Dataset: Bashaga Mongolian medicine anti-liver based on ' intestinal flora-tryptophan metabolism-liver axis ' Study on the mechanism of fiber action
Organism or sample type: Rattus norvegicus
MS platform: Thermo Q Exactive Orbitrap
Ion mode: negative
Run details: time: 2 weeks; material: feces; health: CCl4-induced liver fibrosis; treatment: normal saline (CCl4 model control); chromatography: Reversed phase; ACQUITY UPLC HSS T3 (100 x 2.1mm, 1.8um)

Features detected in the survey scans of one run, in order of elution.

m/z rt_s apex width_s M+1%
245.8946 25 1.2e6 52 4
115.9195 33 7.2e5 17 -
146.9376 44 5.0e5 54 3
243.8991 51 3.1e6 52 -
241.8987 53 4.3e5 49 -
209.9486 55 8.4e6 6 12
134.8935 55 6.9e5 8 -
115.9194 57 1.8e6 13 -
275.9059 57 8.9e5 13 -
389.8865 57 4.8e5 8 -
272.9590 59 4.6e7 10 28
289.9490 59 2.5e7 8 28
386.9393 59 1.2e7 8 42
306.9392 59 1.1e7 8 25
288.9365 59 8.6e6 10 9
402.9166 59 8.0e6 8 26
192.9581 59 4.6e6 10 -
261.9540 59 3.3e6 8 26
516.8970 59 3.2e6 8 -
472.9246 59 2.4e6 8 -
500.9196 59 2.2e6 8 -
262.9301 59 1.9e6 8 25
403.9294 59 1.8e6 8 43
502.9176 59 1.6e6 8 -
474.9223 59 1.5e6 8 -
278.9442 59 1.5e6 8 -
473.9257 59 1.5e6 8 -
419.9071 59 1.4e6 8 -
358.9444 59 1.4e6 8 -
501.9209 59 1.3e6 8 -
426.9190 59 1.2e6 8 -
279.9203 59 9.4e5 8 -
276.9538 59 7.6e5 8 -
428.9161 59 6.8e5 8 -
322.9166 59 6.1e5 8 -
390.9334 59 5.6e5 8 -
427.9199 59 5.6e5 8 -
360.9414 59 5.4e5 8 -
298.8831 59 5.2e5 10 -
293.9441 59 4.7e5 8 -
158.9776 61 1.8e7 13 2
244.9637 61 5.7e6 10 24
175.9678 61 4.5e6 10 11
174.9552 61 3.9e6 13 3
130.9825 61 3.0e6 10 2
305.9265 61 2.3e6 13 -
159.9783 61 2.0e6 13 14
114.9875 61 1.1e6 10 12
146.9601 61 7.6e5 10 -
132.9222 61 6.8e5 8 -
191.9455 61 6.3e5 15 -
115.9194 63 2.9e6 15 -
340.9462 63 1.0e6 9 -
508.8694 63 1.0e6 6 -
226.9656 65 5.5e6 9 -
128.9585 65 3.2e6 9 -
394.8886 65 2.8e6 9 -
280.9084 65 1.8e6 9 -
296.8823 65 1.2e6 6 -
196.9464 65 8.0e5 9 -
235.9259 65 6.7e5 11 -
412.8614 65 6.4e5 9 -
362.9409 65 4.8e5 9 -
112.9844 67 4.4e6 9 -
264.9345 67 1.4e6 9 -
129.9747 67 1.2e6 9 -
180.9723 67 6.6e5 9 -
145.9487 67 5.6e5 9 -
248.9603 67 5.2e5 11 -
190.9278 67 4.2e5 11 -
118.0498 72 9.6e5 6 -
146.9650 72 8.2e5 9 -
145.0608 72 7.0e5 8 -
160.8410 74 3.4e6 8 -
162.8381 74 3.4e6 8 -
226.0387 74 3.0e6 11 7
164.8352 74 1.0e6 8 -
241.0117 74 8.1e5 11 -
259.0225 74 7.9e5 11 -
260.0347 74 7.5e5 11 11
132.0291 74 7.4e5 8 -
205.8390 74 7.2e5 6 -
207.8361 74 6.5e5 8 -
214.0481 74 5.8e5 8 -
273.0382 74 5.7e5 11 -
175.0716 74 5.7e5 11 -
125.8720 74 4.9e5 8 -
289.1407 74 4.5e5 11 -
197.8073 76 2.3e7 10 -
215.0323 76 2.0e7 8 7
195.8104 76 1.9e7 8 -
199.8043 76 1.1e7 10 -
146.0448 76 1.0e7 8 5
134.8935 76 4.8e6 10 -
193.0347 76 4.3e6 10 5
174.0875 76 2.3e6 8 -
278.9814 76 2.0e6 8 -
424.0318 76 1.4e6 8 17
128.0342 76 1.2e6 10 -
257.8191 76 8.3e5 10 -
255.8221 76 7.9e5 10 -
225.0612 76 6.2e5 10 -
235.9417 76 4.7e5 10 -
238.0484 76 4.5e5 8 -
202.0714 76 4.2e5 13 -
116.9273 78 7.1e6 134 -
256.0592 78 4.8e6 8 -
179.0553 78 3.2e6 17 7
245.0431 78 2.2e6 8 -
131.0814 78 2.2e6 10 -
155.0010 78 2.1e6 8 -
225.0070 78 2.0e6 13 5
213.0069 78 1.9e6 8 -
243.0178 78 1.7e6 8 -
175.0239 78 1.7e6 15 8
347.0750 78 1.6e6 6 -
136.8906 78 1.5e6 10 -
303.9210 78 1.5e6 10 -
182.9961 78 1.5e6 8 -
152.9853 78 1.2e6 6 -
195.0503 78 1.2e6 8 -
324.0936 78 1.1e6 8 -
119.0338 78 1.0e6 17 6
113.0232 78 9.8e5 15 -
305.9180 78 9.6e5 10 -
241.0022 78 9.2e5 17 -
259.0129 78 8.8e5 8 -
117.9275 78 8.5e5 127 9
211.0008 78 7.7e5 8 -
222.9914 78 6.8e5 13 -
315.0141 78 6.7e5 6 -
339.8977 78 6.4e5 8 -
153.8676 78 6.3e5 8 -
185.0118 78 5.7e5 8 -
267.9444 78 5.7e5 10 -
394.0207 78 5.7e5 8 -
341.8948 78 5.3e5 12 -
135.8937 78 4.7e5 10 -
168.9803 78 4.5e5 8 -
438.0108 78 4.3e5 8 -
185.9859 78 4.3e5 8 -
227.0227 80 2.2e6 13 7
273.9105 80 1.9e6 8 -
197.0119 80 1.8e6 10 -
258.0563 80 1.5e6 8 -
275.9073 80 1.1e6 8 -
149.0445 80 8.1e5 15 -
317.0645 80 7.4e5 6 -
131.0339 80 6.8e5 15 -
179.0012 80 5.4e5 8 -
311.8842 80 5.0e5 8 -
309.8872 80 4.6e5 8 -
377.0856 82 9.8e6 8 14
308.0988 82 2.1e6 10 12
139.0060 82 1.2e6 10 -
209.0120 82 8.7e5 10 -
264.0725 82 7.4e5 10 -
437.0968 82 6.0e5 8 -
439.0869 82 5.4e5 8 -
481.1235 82 5.1e5 6 -
488.1623 82 5.1e5 8 -
404.1046 84 1.0e7 11 12
341.1090 84 6.9e6 11 12
387.1146 84 5.5e6 8 15
161.0446 84 5.3e6 11 6
185.0213 84 2.4e6 8 -
221.0663 84 2.0e6 11 8
283.0784 84 1.8e6 11 8
527.1384 84 1.2e6 6 -
459.0450 84 1.1e6 8 20
484.0158 84 1.0e6 8 21
101.0231 84 1.0e6 17 -
431.1041 84 8.3e5 8 -
300.0395 84 7.3e5 10 -
439.0754 84 7.2e5 8 10
441.0340 84 6.9e5 8 23
281.0879 84 6.4e5 11 -
220.0823 84 5.6e5 15 -
143.0339 84 5.5e5 17 -
263.0773 84 4.7e5 15 -
457.1202 84 4.6e5 13 -
549.1676 86 2.6e6 11 22
503.1622 86 1.5e6 11 20
194.9963 86 6.6e5 11 -
235.0457 86 6.4e5 11 -
357.1041 86 5.9e5 13 16
417.1253 86 5.1e5 8 -
311.0987 86 5.0e5 11 14
665.2145 86 4.8e5 13 25
181.0168 86 4.7e5 11 -
459.1361 86 4.5e5 11 -
539.1390 86 4.3e5 17 -
207.0505 86 4.3e5 11 -
471.1357 88 8.1e5 11 19
374.0943 88 4.8e5 13 12
566.1574 91 1.1e6 11 21
197.8073 95 1.3e6 30 3
195.8103 95 1.0e6 32 -
241.8988 95 5.5e5 32 -
245.8947 97 1.2e6 30 -
243.8992 99 3.0e6 30 -
146.9376 106 5.0e5 58 -
224.8266 112 9.1e5 32 -
249.8487 112 7.0e5 28 -
222.8295 116 9.7e5 32 -
172.0607 116 5.2e5 23 6
251.8458 116 4.7e5 28 -
145.0133 121 6.6e5 11 -
202.0286 121 4.2e5 9 -
134.0462 123 3.0e6 9 5
243.0621 123 8.9e5 9 11
206.9964 123 5.6e5 9 -
111.0188 125 1.1e6 11 -
174.0400 129 4.8e5 11 -
122.0236 131 6.9e5 9 6
243.8992 136 2.9e6 13 -
245.8946 136 1.1e6 13 -
249.8487 136 7.1e5 10 -
251.8458 136 4.3e5 10 -
235.9259 138 6.8e5 49 -
207.9306 138 6.0e5 53 -
135.0302 142 6.6e6 6 5
158.0450 142 2.5e6 10 -
115.9195 142 1.5e6 97 -
167.0202 142 1.2e6 6 -
257.9711 142 4.7e5 6 -
151.0252 144 9.6e6 8 5
290.0884 144 1.9e6 8 11
457.1203 144 1.6e6 10 18
191.0013 144 1.5e6 8 -
133.0496 144 9.3e5 8 -
128.0342 144 8.6e5 10 -
160.0606 144 7.7e5 10 -
619.1727 144 7.5e5 10 26
186.0401 144 6.9e5 8 -
250.9514 144 5.6e5 6 -
188.0558 146 2.0e6 13 8
264.0185 146 1.3e6 10 8
243.0621 146 8.9e5 8 -
198.0402 146 7.8e5 8 -
292.1040 146 7.3e5 10 15
355.1248 146 7.3e5 13 16
245.1142 146 7.0e5 13 7
172.0607 146 6.8e5 10 -
269.1257 146 5.7e5 8 -
274.0935 146 5.0e5 10 -
206.9964 148 4.4e6 10 7
251.0785 148 1.3e6 10 -
142.0500 148 1.0e6 10 -
182.0452 150 1.5e7 8 8
138.0550 150 5.0e6 8 7
275.0234 150 3.4e6 8 -
181.0360 150 1.9e6 11 -
117.0181 150 1.3e6 8 -
291.0546 150 5.6e5 9 -
379.1070 150 5.5e5 11 17
259.1300 150 4.2e5 15 -
226.0354 152 1.2e6 17 -
305.0339 152 8.7e5 9 -
214.0176 152 6.3e5 9 -
186.0765 152 4.5e5 11 -
241.0829 154 6.8e5 11 -
184.0608 154 4.9e5 9 -
165.0410 156 1.6e6 8 -
147.0653 156 9.3e5 11 -
377.0914 156 7.1e5 13 -
173.0812 156 4.7e5 19 -
131.0339 159 2.2e6 9 -
307.0859 159 5.9e5 11 16
218.1031 161 4.1e6 9 10
222.0405 161 1.3e6 9 -
183.0292 161 1.2e6 9 -
232.0283 161 6.7e5 9 -
318.0288 161 5.5e5 9 -
305.1608 161 4.3e5 17 15
253.1194 163 6.2e5 11 -
189.0762 163 5.3e5 11 -
233.1029 163 5.1e5 11 -
231.0872 163 4.5e5 17 14
245.0124 163 4.4e5 11 -
198.0403 165 1.5e6 9 -
156.0657 165 6.2e5 15 -
204.0297 165 4.4e5 9 -
206.0454 167 7.0e6 9 11
160.0395 167 2.1e6 9 -
162.0552 167 9.5e5 9 -
184.0608 169 1.9e6 9 8
229.1555 169 6.7e5 13 12
267.0910 169 4.3e5 9 -
383.0920 171 5.9e5 15 16
276.0991 171 4.6e5 11 -
239.1036 174 6.5e5 11 -
278.0671 174 5.7e5 11 15
346.1158 176 2.0e6 6 -
183.0292 176 1.4e6 9 9
260.1041 176 8.2e5 6 -
144.0444 178 3.8e6 11 11
134.8936 178 2.0e6 55 -
291.1273 178 1.1e6 8 15
469.0811 178 1.1e6 13 25
303.1450 178 6.5e5 15 13
243.1712 178 6.0e5 8 -
161.0810 178 5.7e5 11 -
245.1393 178 5.5e5 17 12
162.0551 180 3.7e7 11 9
160.0394 180 1.1e7 11 9
188.0345 180 3.3e6 8 10
435.0809 180 1.7e6 6 -
413.0989 180 1.2e6 6 -
117.0545 180 1.0e6 8 -
176.0344 180 6.8e5 11 -
303.0909 180 6.6e5 17 17
441.1223 180 5.4e5 8 -
281.1066 180 5.3e5 6 -
455.1016 180 5.0e5 11 -
425.1030 180 4.5e5 11 -
363.1593 180 4.2e5 8 -
206.0452 182 1.2e8 8 11
305.9711 182 7.1e6 8 14
269.0415 182 2.4e6 8 -
397.1866 182 1.6e6 6 -
359.0807 182 1.1e6 11 14
467.0650 182 7.9e5 8 -
319.0856 182 7.5e5 8 -
136.8906 182 6.0e5 51 -
345.1003 182 5.0e5 38 -
235.0643 182 4.9e5 11 -
539.1704 182 4.8e5 6 -
309.1014 182 4.7e5 15 -
305.1065 182 4.6e5 11 -
215.0920 182 4.5e5 32 10
296.6169 182 4.2e5 9 33
259.1550 184 3.8e6 9 15
366.8874 184 5.2e5 13 -
368.8845 184 4.7e5 13 -
285.1708 186 1.3e7 10 17
220.0611 188 1.1e6 8 -
259.1187 188 7.8e5 21 15
331.1187 188 7.6e5 10 -
287.0961 188 5.2e5 8 -
243.1236 190 2.5e7 11 13
229.1441 190 1.2e7 6 13
287.1864 190 1.0e7 8 15
165.0184 190 4.8e6 8 -
195.0656 190 2.6e6 8 -
177.0548 190 7.1e5 8 -
343.0490 190 5.9e5 8 -
437.0911 190 5.2e5 8 -
427.2336 190 5.2e5 19 18
343.0857 190 5.0e5 17 -
133.0648 190 4.6e5 8 -
185.0270 193 5.4e6 8 -
361.2233 193 3.0e6 11 21
487.2372 193 1.8e6 9 30
509.1597 193 9.4e5 15 -
423.0756 193 5.5e5 11 -
144.0444 195 7.4e6 9 8
146.0601 195 4.5e6 11 10
361.1295 195 2.7e6 11 21
723.5024 195 1.0e6 6 -
740.4924 195 9.9e5 6 38
424.1252 195 9.4e5 6 17
217.1077 195 9.3e5 15 -
253.0714 195 7.8e5 13 -
201.1126 195 5.8e5 13 -
307.1222 195 5.3e5 11 -
466.2922 195 5.0e5 11 30
381.2284 195 4.5e5 19 26
665.2825 195 4.3e5 13 -
190.0502 197 6.6e6 9 -
227.1285 197 3.9e6 13 13
307.0858 197 6.8e5 11 -
379.2128 197 6.0e5 30 19
241.1079 199 9.0e6 9 12
209.0450 199 3.8e6 11 12
445.1142 199 3.3e6 6 21
243.1599 199 1.6e6 9 -
369.1125 199 1.6e6 9 -
447.1302 199 1.2e6 11 23
159.0653 199 1.1e6 9 -
257.1394 199 1.0e6 9 10
367.2125 199 8.5e5 11 -
485.2216 199 8.3e5 11 21
363.2390 199 6.7e5 13 23
949.6700 199 5.4e5 9 59
391.1404 199 5.2e5 23 21
529.3385 199 5.0e5 26 35
209.0808 199 4.9e5 19 -
435.1669 199 4.2e5 13 -
301.1656 201 1.6e7 9 -
173.0810 201 4.1e6 9 -
383.1283 201 2.6e6 9 19
649.2879 201 2.2e6 11 41
405.1197 201 1.3e6 9 22
289.1657 201 1.2e6 11 -
375.1088 201 9.6e5 13 -
381.1921 201 8.9e5 13 -
385.0934 201 8.8e5 23 -
591.3189 201 7.1e5 9 -
299.1499 201 5.9e5 21 -
